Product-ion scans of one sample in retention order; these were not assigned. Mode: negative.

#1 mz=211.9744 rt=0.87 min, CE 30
#,Ion m/z,relative abundance
1,71.9096,3
2,80.8957,4
3,86.0076,54
4,87.0039,100
5,87.9714,3
6,87.9802,3
7,105.0168,4

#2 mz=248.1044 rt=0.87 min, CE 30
#,Ion m/z,relative abundance
1,78.3130,27
2,87.0038,37
3,112.9866,100
4,189.8669,27

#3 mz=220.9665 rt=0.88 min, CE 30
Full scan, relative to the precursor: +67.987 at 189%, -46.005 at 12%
#,Ion m/z,relative abundance
1,91.5799,67
2,112.9866,100
3,134.3631,72

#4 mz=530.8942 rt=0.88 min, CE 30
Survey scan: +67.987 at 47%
#,Ion m/z,relative abundance
1,218.9510,100
2,258.9450,49
3,286.9395,78
4,380.6033,27

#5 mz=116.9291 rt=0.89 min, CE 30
#,Ion m/z,relative abundance
1,43.9661,5
2,116.9292,100

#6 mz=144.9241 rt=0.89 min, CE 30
#,Ion m/z,relative abundance
1,41.2443,12
2,88.5838,12
3,92.0936,10
4,99.1667,11
5,100.9341,100
6,101.1872,12
7,109.5976,12

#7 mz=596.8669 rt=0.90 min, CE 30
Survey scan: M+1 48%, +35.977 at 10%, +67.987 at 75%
#,Ion m/z,relative abundance
1,79.1036,29
2,80.7574,29
3,173.7359,26
4,324.9171,100
5,392.9016,53

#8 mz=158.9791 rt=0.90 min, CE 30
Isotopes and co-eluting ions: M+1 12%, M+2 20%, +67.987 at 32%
#,Ion m/z,relative abundance
1,52.1747,20
2,69.3165,17
3,85.5815,16
4,106.5455,18
5,110.4514,18
6,114.9898,25
7,130.9841,100

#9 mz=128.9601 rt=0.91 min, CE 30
#,Ion m/z,relative abundance
1,44.9984,100
2,49.9419,16
3,59.0141,22
4,87.0096,16

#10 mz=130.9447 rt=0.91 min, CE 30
#,Ion m/z,relative abundance
1,47.0316,18
2,84.1002,16
3,100.9342,100

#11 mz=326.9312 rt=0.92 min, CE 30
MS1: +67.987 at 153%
#,Ion m/z,relative abundance
1,57.0550,38
2,140.9814,35
3,190.9569,100
4,215.2038,35
5,220.9313,38
6,248.0895,33

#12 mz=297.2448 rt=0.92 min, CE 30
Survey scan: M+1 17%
#,Ion m/z,relative abundance
1,65.1998,25
2,97.2997,28
3,216.0565,26
4,219.4545,26
5,254.3643,27
6,260.9716,28
7,297.2466,100

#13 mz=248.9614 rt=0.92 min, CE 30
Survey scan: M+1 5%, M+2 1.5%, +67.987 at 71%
#,Ion m/z,relative abundance
1,112.9862,100

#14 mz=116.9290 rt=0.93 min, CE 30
#,Ion m/z,relative abundance
1,45.9449,2
2,73.0299,4
3,75.0473,2
4,99.9260,2
5,114.1020,2
6,116.9292,100

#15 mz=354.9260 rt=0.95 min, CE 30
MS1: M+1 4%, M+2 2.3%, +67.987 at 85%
#,Ion m/z,relative abundance
1,112.9861,29
2,218.9508,100

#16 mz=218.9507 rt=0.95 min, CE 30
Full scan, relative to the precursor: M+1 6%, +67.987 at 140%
#,Ion m/z,relative abundance
1,63.0517,23
2,112.9867,100
3,170.3369,22
4,183.1909,21

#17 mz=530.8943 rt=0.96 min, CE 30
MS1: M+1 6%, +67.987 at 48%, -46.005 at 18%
#,Ion m/z,relative abundance
1,218.9511,94
2,255.3119,35
3,258.9461,59
4,286.9403,100
5,323.3994,33
6,355.9677,38
7,357.3542,34
8,422.8445,34

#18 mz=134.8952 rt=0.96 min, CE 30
#,Ion m/z,relative abundance
1,80.8846,8
2,100.1300,8
3,134.8954,100

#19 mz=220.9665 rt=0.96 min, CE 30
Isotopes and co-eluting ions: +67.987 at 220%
#,Ion m/z,relative abundance
1,53.3206,92
2,53.8554,98
3,193.4781,100

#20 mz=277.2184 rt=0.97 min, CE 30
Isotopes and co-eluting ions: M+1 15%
#,Ion m/z,relative abundance
1,62.7232,21
2,68.0913,24
3,82.1946,26
4,178.9944,25
5,277.2190,100

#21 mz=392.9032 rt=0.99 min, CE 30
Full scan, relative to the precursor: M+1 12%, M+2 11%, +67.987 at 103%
#,Ion m/z,relative abundance
1,88.0653,21
2,105.8545,24
3,144.1857,23
4,148.0681,21
5,256.9277,100
6,277.0461,25

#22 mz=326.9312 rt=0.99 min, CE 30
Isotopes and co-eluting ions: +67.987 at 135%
#,Ion m/z,relative abundance
1,79.0069,35
2,171.6500,35
3,190.9562,100

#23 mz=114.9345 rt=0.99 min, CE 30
#,Ion m/z,relative abundance
1,44.9984,15
2,47.0026,15
3,47.5905,10
4,114.9348,100

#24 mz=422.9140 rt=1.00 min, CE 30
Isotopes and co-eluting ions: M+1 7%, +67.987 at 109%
#,Ion m/z,relative abundance
1,54.9965,22
2,99.8721,23
3,144.9755,23
4,218.9510,100
5,222.2805,23
6,416.4552,23

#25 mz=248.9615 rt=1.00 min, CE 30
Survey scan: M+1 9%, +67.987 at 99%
#,Ion m/z,relative abundance
1,55.7188,38
2,83.6821,35
3,93.7287,32
4,112.9859,100
5,121.6498,33

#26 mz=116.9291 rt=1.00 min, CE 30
#,Ion m/z,relative abundance
1,73.0299,2
2,99.9261,2
3,116.9291,100

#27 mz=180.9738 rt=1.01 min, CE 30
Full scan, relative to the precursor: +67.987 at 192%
#,Ion m/z,relative abundance
1,55.2064,86
2,63.1561,97
3,156.8835,100

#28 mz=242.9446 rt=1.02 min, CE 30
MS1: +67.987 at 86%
#,Ion m/z,relative abundance
1,137.9561,56
2,146.9623,100
3,174.9576,96

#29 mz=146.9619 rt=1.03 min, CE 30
#,Ion m/z,relative abundance
1,40.0603,41
2,61.9888,100
3,88.0444,41
4,118.9672,71

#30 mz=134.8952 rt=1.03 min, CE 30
#,Ion m/z,relative abundance
1,47.4655,6
2,55.5460,6
3,55.8863,6
4,66.3109,6
5,69.6896,5
6,134.8954,100

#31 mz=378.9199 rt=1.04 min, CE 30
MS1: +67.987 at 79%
#,Ion m/z,relative abundance
1,58.4804,32
2,73.9309,28
3,174.9576,100
4,281.4998,34
5,283.8026,28

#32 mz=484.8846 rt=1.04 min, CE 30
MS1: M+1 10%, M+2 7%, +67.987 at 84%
#,Ion m/z,relative abundance
1,121.0969,59
2,185.9606,56
3,212.9337,83
4,267.3026,60
5,280.9218,100
6,368.2251,65
7,375.1704,58

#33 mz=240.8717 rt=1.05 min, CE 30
#,Ion m/z,relative abundance
1,130.8780,21
2,152.5450,19
3,204.9248,21
4,240.8733,100

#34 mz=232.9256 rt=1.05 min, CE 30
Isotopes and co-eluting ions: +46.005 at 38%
#,Ion m/z,relative abundance
1,63.6756,45
2,82.8549,41
3,232.9276,100

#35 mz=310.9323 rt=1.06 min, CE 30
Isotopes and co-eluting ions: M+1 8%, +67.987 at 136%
#,Ion m/z,relative abundance
1,57.1534,34
2,174.9579,100
3,241.5429,34

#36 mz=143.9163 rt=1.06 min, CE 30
#,Ion m/z,relative abundance
1,90.0807,20
2,99.9263,100
3,138.0910,18
4,143.9167,20

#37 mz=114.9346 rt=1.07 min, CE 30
#,Ion m/z,relative abundance
1,59.8429,8
2,66.5351,9
3,76.9264,9
4,77.5044,9
5,83.2173,10
6,101.7323,8
7,114.9347,100

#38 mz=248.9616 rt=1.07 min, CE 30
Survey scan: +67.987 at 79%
#,Ion m/z,relative abundance
1,58.2974,9
2,102.3598,10
3,112.9864,100

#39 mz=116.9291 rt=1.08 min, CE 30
#,Ion m/z,relative abundance
1,73.0300,2
2,99.9266,2
3,116.9292,100

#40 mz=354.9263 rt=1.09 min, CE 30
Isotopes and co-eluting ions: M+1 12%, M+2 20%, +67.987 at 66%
#,Ion m/z,relative abundance
1,68.7090,41
2,90.4434,59
3,118.3181,59
4,165.5486,45
5,206.0810,47
6,218.9498,100
7,312.7112,52

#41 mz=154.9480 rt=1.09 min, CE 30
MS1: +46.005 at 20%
#,Ion m/z,relative abundance
1,68.5266,45
2,108.4436,38
3,154.9482,100

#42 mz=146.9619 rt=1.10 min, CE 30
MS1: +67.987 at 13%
#,Ion m/z,relative abundance
1,51.5394,32
2,63.2887,29
3,63.3627,32
4,90.2821,30
5,115.1555,31
6,118.9671,100

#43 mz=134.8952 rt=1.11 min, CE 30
#,Ion m/z,relative abundance
1,44.1183,6
2,88.4731,6
3,134.8953,100

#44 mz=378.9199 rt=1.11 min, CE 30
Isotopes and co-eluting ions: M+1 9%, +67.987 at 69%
#,Ion m/z,relative abundance
1,55.3615,32
2,58.7017,35
3,61.7600,28
4,67.9437,31
5,113.1366,29
6,114.7524,32
7,174.9572,100
8,259.4564,31

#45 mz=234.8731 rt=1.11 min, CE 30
#,Ion m/z,relative abundance
1,77.1966,25
2,90.7545,30
3,101.2415,24
4,120.1509,28
5,217.1858,25
6,234.8733,100

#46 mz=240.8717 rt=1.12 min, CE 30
#,Ion m/z,relative abundance
1,103.9077,17
2,234.1872,18
3,240.8721,100

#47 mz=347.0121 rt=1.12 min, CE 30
#,Ion m/z,relative abundance
1,56.2877,78
2,69.5524,86
3,71.2182,88
4,100.0594,92
5,101.2804,83
6,114.3555,79
7,141.4364,90
8,236.2368,100

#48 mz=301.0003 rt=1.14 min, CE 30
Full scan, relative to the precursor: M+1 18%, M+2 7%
#,Ion m/z,relative abundance
1,84.2514,12
2,86.6047,12
3,99.0094,90
4,183.6989,11
5,184.6530,12
6,301.0012,100

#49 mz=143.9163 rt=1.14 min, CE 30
#,Ion m/z,relative abundance
1,60.4826,14
2,64.3049,13
3,89.3236,13
4,99.9262,100
5,102.2723,20
6,128.5044,13
7,137.5585,12
8,143.9164,17

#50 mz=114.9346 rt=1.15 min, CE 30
#,Ion m/z,relative abundance
1,49.1657,7
2,55.0395,6
3,60.9745,6
4,67.2794,6
5,114.9346,100

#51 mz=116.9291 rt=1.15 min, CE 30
#,Ion m/z,relative abundance
1,73.0299,1
2,99.9263,2
3,116.9292,100

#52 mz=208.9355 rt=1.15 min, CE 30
#,Ion m/z,relative abundance
1,51.6029,94
2,63.6631,100
3,103.9076,92

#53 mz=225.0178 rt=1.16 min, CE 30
#,Ion m/z,relative abundance
1,52.5338,86
2,54.0640,80
3,58.5895,80
4,87.4710,80
5,141.0147,100
6,189.8129,94

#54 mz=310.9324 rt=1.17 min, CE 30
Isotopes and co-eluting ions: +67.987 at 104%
#,Ion m/z,relative abundance
1,74.0614,32
2,174.9571,100
3,264.0262,33
4,290.2241,35

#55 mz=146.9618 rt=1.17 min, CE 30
#,Ion m/z,relative abundance
1,40.2154,34
2,44.9986,41
3,52.1461,34
4,57.2265,41
5,65.7242,35
6,66.2423,34
7,113.1330,36
8,118.9669,100

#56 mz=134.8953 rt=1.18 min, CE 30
#,Ion m/z,relative abundance
1,50.3616,4
2,54.1983,5
3,74.3370,4
4,74.5575,4
5,134.8953,100

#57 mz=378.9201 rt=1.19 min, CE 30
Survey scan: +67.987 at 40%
#,Ion m/z,relative abundance
1,60.6116,61
2,72.3605,57
3,82.9118,58
4,88.5615,54
5,166.7278,57
6,174.9571,100

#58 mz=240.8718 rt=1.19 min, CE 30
#,Ion m/z,relative abundance
1,108.9226,2
2,129.0565,3
3,131.1683,2
4,162.8950,4
5,173.0467,14
6,181.0531,2
7,240.8719,100

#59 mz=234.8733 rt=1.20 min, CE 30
#,Ion m/z,relative abundance
1,96.2827,27
2,234.8740,100

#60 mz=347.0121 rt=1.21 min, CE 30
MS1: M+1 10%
#,Ion m/z,relative abundance
1,59.1257,84
2,61.4050,81
3,63.2462,87
4,64.6418,96
5,76.3426,85
6,104.3461,80
7,121.3248,89
8,142.5837,100

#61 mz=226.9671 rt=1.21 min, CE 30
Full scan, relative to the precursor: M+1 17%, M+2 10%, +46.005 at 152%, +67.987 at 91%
#,Ion m/z,relative abundance
1,51.7285,91
2,71.5177,88
3,73.6982,100
4,80.3415,77
5,206.2793,96

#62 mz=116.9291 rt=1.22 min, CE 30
#,Ion m/z,relative abundance
1,73.0299,1
2,99.9263,2
3,116.9292,100

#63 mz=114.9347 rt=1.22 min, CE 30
#,Ion m/z,relative abundance
1,77.2900,6
2,102.4380,6
3,114.9347,100

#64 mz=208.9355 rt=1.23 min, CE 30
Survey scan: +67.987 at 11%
#,Ion m/z,relative abundance
1,47.0203,82
2,49.7594,85
3,52.5723,80
4,122.9232,100
5,182.8493,96

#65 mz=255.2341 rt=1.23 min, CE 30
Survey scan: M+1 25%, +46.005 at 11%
#,Ion m/z,relative abundance
1,60.2898,24
2,114.6158,21
3,255.2355,100

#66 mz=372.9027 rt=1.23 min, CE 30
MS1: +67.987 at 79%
#,Ion m/z,relative abundance
1,54.0411,73
2,73.3175,68
3,97.4869,75
4,121.6353,62
5,174.9572,100
6,175.8822,80
7,179.6241,67
8,225.4368,74
9,253.7075,69
10,266.5077,82

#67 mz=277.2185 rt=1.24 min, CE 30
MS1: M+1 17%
#,Ion m/z,relative abundance
1,94.9422,41
2,122.9372,37
3,145.0684,39
4,277.2210,100

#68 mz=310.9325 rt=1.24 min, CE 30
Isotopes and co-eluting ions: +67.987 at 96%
#,Ion m/z,relative abundance
1,52.8769,39
2,53.7337,40
3,59.5317,38
4,140.8134,52
5,174.9575,100
6,308.4998,42

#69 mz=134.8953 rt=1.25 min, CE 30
#,Ion m/z,relative abundance
1,50.0414,5
2,115.8794,5
3,128.1470,4
4,134.8952,100

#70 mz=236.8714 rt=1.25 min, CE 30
#,Ion m/z,relative abundance
1,53.7660,36
2,71.6064,35
3,74.2034,32
4,74.4076,38
5,134.5981,40
6,236.8719,100

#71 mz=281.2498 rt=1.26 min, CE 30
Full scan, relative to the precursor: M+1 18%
#,Ion m/z,relative abundance
1,57.9266,14
2,281.2497,100

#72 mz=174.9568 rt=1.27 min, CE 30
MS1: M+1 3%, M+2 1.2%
#,Ion m/z,relative abundance
1,44.9984,20
2,112.0490,3
3,118.9668,8
4,130.0599,4
5,146.9619,100
6,174.9566,8

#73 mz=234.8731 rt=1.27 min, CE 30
#,Ion m/z,relative abundance
1,55.9913,22
2,64.0094,25
3,176.9671,25
4,234.8741,100

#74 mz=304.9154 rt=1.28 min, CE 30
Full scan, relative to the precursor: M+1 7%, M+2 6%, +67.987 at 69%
#,Ion m/z,relative abundance
1,60.3918,19
2,60.9991,16
3,70.1681,17
4,146.9620,45
5,174.9570,100
6,248.6110,18

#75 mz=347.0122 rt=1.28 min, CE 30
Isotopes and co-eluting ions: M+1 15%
#,Ion m/z,relative abundance
1,58.2995,72
2,67.5866,72
3,71.2481,100
4,73.7129,87
5,95.4829,77
6,132.4379,73
7,153.3559,74
8,193.8271,75
9,228.2381,86
10,246.8632,95

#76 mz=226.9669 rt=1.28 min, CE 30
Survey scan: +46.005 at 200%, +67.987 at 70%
#,Ion m/z,relative abundance
1,52.8599,94
2,62.3810,100

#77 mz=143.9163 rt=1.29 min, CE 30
#,Ion m/z,relative abundance
1,99.9263,100
2,143.9164,28

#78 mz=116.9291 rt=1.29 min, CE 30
#,Ion m/z,relative abundance
1,73.0298,1
2,99.9262,2
3,116.9291,100

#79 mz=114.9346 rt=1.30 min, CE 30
#,Ion m/z,relative abundance
1,56.0370,7
2,68.5452,6
3,114.9347,100

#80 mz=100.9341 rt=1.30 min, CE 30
#,Ion m/z,relative abundance
1,43.0359,11
2,57.0348,22
3,59.0142,36
4,73.0298,100
5,100.9342,74

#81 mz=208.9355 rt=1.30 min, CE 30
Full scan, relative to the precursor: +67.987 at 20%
#,Ion m/z,relative abundance
1,74.4519,68
2,74.6708,71
3,102.0520,83
4,131.8293,77
5,141.5986,69
6,169.5144,100

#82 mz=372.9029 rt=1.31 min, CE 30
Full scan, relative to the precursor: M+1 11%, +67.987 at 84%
#,Ion m/z,relative abundance
1,59.8905,39
2,61.0362,43
3,75.9668,39
4,78.1028,40
5,86.0891,43
6,86.8679,44
7,89.9102,39
8,89.9879,39
9,129.9094,41
10,142.1534,41
11,147.8305,44
12,174.9570,100
13,192.1045,43
14,285.2565,42

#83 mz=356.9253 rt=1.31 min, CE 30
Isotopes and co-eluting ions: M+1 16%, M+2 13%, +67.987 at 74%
#,Ion m/z,relative abundance
1,85.0269,73
2,151.9333,70
3,174.9561,100
4,211.1146,57
5,215.1785,60
6,304.7799,65

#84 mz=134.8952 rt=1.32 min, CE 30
#,Ion m/z,relative abundance
1,45.3169,4
2,51.1282,4
3,64.7634,4
4,134.8952,100

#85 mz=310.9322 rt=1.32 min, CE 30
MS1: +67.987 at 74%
#,Ion m/z,relative abundance
1,52.8673,52
2,63.3663,53
3,86.5465,46
4,152.3369,47
5,174.9565,100

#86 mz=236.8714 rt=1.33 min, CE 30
#,Ion m/z,relative abundance
1,53.4986,24
2,63.0722,30
3,66.1259,25
4,80.0787,28
5,159.7525,24
6,236.8725,100

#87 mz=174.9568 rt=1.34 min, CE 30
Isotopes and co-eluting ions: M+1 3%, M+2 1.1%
#,Ion m/z,relative abundance
1,44.9984,20
2,112.0492,3
3,118.9669,9
4,130.0597,4
5,146.9619,100
6,174.9568,8

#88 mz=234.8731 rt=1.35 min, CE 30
#,Ion m/z,relative abundance
1,51.5331,21
2,82.5227,22
3,98.2075,21
4,126.2813,20
5,158.1474,28
6,175.2604,22
7,234.8740,100

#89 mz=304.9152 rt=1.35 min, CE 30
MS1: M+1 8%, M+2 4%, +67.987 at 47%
#,Ion m/z,relative abundance
1,51.5021,13
2,91.5490,15
3,146.9615,25
4,149.4986,16
5,174.9566,100

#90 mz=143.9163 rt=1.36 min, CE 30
#,Ion m/z,relative abundance
1,42.8852,10
2,57.5873,9
3,82.3817,11
4,92.1643,11
5,99.9264,100
6,112.3321,10
7,143.9150,14

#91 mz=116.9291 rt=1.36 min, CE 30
#,Ion m/z,relative abundance
1,73.0299,1
2,99.9263,2
3,116.9291,100

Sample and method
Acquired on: Thermo Orbitrap Exploris 120
Study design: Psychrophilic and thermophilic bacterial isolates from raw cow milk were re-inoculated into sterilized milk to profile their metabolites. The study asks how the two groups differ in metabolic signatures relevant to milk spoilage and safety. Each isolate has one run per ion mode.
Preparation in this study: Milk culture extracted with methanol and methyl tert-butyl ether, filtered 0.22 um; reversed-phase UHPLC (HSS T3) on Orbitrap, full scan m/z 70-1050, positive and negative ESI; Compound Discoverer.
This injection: method: negative ion mode; strain: isolate A40; material: sterilized milk culture; group: psychrophile; treatment: psychrophilic isolate inoculated, 6.5 C for 10 days
Title: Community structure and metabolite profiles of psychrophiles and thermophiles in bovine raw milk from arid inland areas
